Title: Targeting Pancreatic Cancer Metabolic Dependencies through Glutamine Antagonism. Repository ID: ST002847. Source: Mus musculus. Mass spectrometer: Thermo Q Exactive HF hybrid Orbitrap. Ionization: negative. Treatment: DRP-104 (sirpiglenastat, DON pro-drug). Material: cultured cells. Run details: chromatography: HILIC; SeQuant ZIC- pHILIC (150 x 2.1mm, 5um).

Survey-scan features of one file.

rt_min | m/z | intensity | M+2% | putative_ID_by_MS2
0.12 | 255.2326 | 1.8e7 | 1 |
0.12 | 283.2639 | 9.4e6 | 1 |
0.12 | 94.9794 | 8.3e6 | - |
0.12 | 281.2483 | 7.7e6 | - |
0.12 | 80.9640 | 4.3e6 | - |
0.12 | 134.0460 | 2.1e6 | - |
0.12 | 101.0231 | 2.1e6 | - |
0.12 | 233.1540 | 1.8e6 | - |
0.12 | 111.0187 | 1.8e6 | - |
0.12 | 253.2166 | 1.7e6 | - |
0.12 | 227.2008 | 1.7e6 | - |
0.12 | 87.0439 | 1.4e6 | - |
0.12 | 142.0246 | 1.2e6 | - |
0.12 | 85.0283 | 1.2e6 | - |
0.12 | 179.0552 | 1.2e6 | - |
0.12 | 84.0079 | 1.1e6 | - |
0.12 | 98.0234 | 9.5e5 | - |
0.12 | 125.0343 | 8.0e5 | - |
0.12 | 88.0391 | 7.2e5 | - |
0.12 | 73.0283 | 7.1e5 | - |
0.12 | 128.0340 | 6.5e5 | - |
0.12 | 102.0547 | 6.2e5 | - |
0.12 | 199.1694 | 5.8e5 | - |
0.12 | 279.2323 | 5.2e5 | - |
0.12 | 241.2164 | 4.7e5 | - |
0.12 | 303.2323 | 4.6e5 | - |
0.12 | 143.0702 | 4.3e5 | - |
0.12 | 122.0235 | 4.3e5 | - |
0.12 | 112.0504 | 4.1e5 | - |
0.12 | 297.2422 | 3.8e5 | - |
0.12 | 161.0446 | 3.7e5 | - |
0.12 | 94.0285 | 3.5e5 | - |
0.12 | 96.9684 | 3.4e5 | - |
0.12 | 269.2115 | 3.3e5 | - |
0.12 | 121.8518 | 3.3e5 | - |
0.12 | 127.0499 | 3.3e5 | - |
0.12 | 169.0974 | 3.0e5 | - |
0.12 | 78.0107 | 2.7e5 | - |
0.12 | 127.0135 | 2.7e5 | - |
0.12 | 91.0387 | 2.7e5 | - |
0.12 | 114.0548 | 2.6e5 | - |
0.12 | 153.0659 | 2.4e5 | - |
0.12 | 269.2481 | 2.3e5 | - |
0.12 | 267.2319 | 2.3e5 | - |
0.12 | 137.0344 | 2.2e5 | - |
0.12 | 86.0235 | 2.1e5 | - |
0.12 | 77.9879 | 2.1e5 | - |
0.12 | 112.0390 | 2.1e5 | - |
0.14 | 157.1223 | 2.2e6 | - |
0.14 | 93.0001 | 1.9e6 | - |
0.14 | 114.9329 | 1.8e6 | - |
0.14 | 126.9037 | 6.7e5 | - |
0.14 | 162.9591 | 5.4e5 | - |
0.14 | 74.0235 | 4.5e5 | - |
0.14 | 215.0089 | 2.9e5 | - |
0.14 | 124.0391 | 2.8e5 | - |
0.14 | 150.0008 | 2.1e5 | - |
0.14 | 129.0909 | 2.1e5 | - |
0.16 | 219.1748 | 2.1e6 | - |
0.16 | 114.9004 | 4.5e5 | - |
0.20 | 93.0333 | 7.0e5 | - |
0.20 | 114.9350 | 5.6e5 | - |
0.20 | 165.0399 | 4.7e5 | - |
0.23 | 92.0203 | 2.1e5 | - |
0.26 | 91.0209 | 6.5e6 | - |
0.26 | 74.9896 | 4.9e5 | - |
0.28 | 83.0239 | 1.0e6 | - |
0.28 | 145.0508 | 6.7e5 | - |
0.28 | 120.0555 | 2.6e5 | - |
0.28 | 105.0445 | 2.0e5 | - |
0.30 | 106.0399 | 5.8e6 | - |
0.30 | 107.0351 | 1.7e6 | - |
0.30 | 109.0395 | 1.3e6 | - |
0.30 | 132.0556 | 1.1e6 | - |
0.30 | 91.0288 | 4.8e5 | - |
0.30 | 121.0507 | 3.7e5 | - |
0.30 | 136.0504 | 2.7e5 | - |
0.30 | 148.0507 | 2.3e5 | - |
0.30 | 133.0507 | 2.3e5 | - |
0.59 | 107.0351 | 1.3e6 | - |
0.59 | 145.0507 | 2.8e5 | - |
1.27 | 106.0398 | 3.1e5 | - |
1.48 | 135.9698 | 4.6e5 | - |
1.48 | 172.9570 | 3.6e5 | - |
1.50 | 106.0398 | 2.9e5 | - |
1.50 | 107.9329 | 2.3e5 | - |
1.57 | 194.8678 | 2.1e5 | - |
1.64 | 105.9347 | 5.1e5 | - |
1.79 | 106.0398 | 3.1e5 | - |
1.99 | 128.0090 | 2.6e6 | - |
2.10 | 170.9959 | 3.6e5 | - |
2.12 | 139.0058 | 2.3e5 | - |
2.14 | 106.0398 | 4.7e5 | - |
2.16 | 125.8987 | 2.1e5 | - |
2.19 | 123.9008 | 6.4e5 | - |
2.25 | 465.3040 | 2.9e6 | 3 |
2.25 | 885.5476 | 1.6e6 | - |
2.25 | 788.5425 | 8.2e5 | 12 |
2.25 | 861.5473 | 7.8e5 | - | PI 36:2, C45H83O13P [M-H]-
2.25 | 760.5112 | 3.5e5 | 8 |
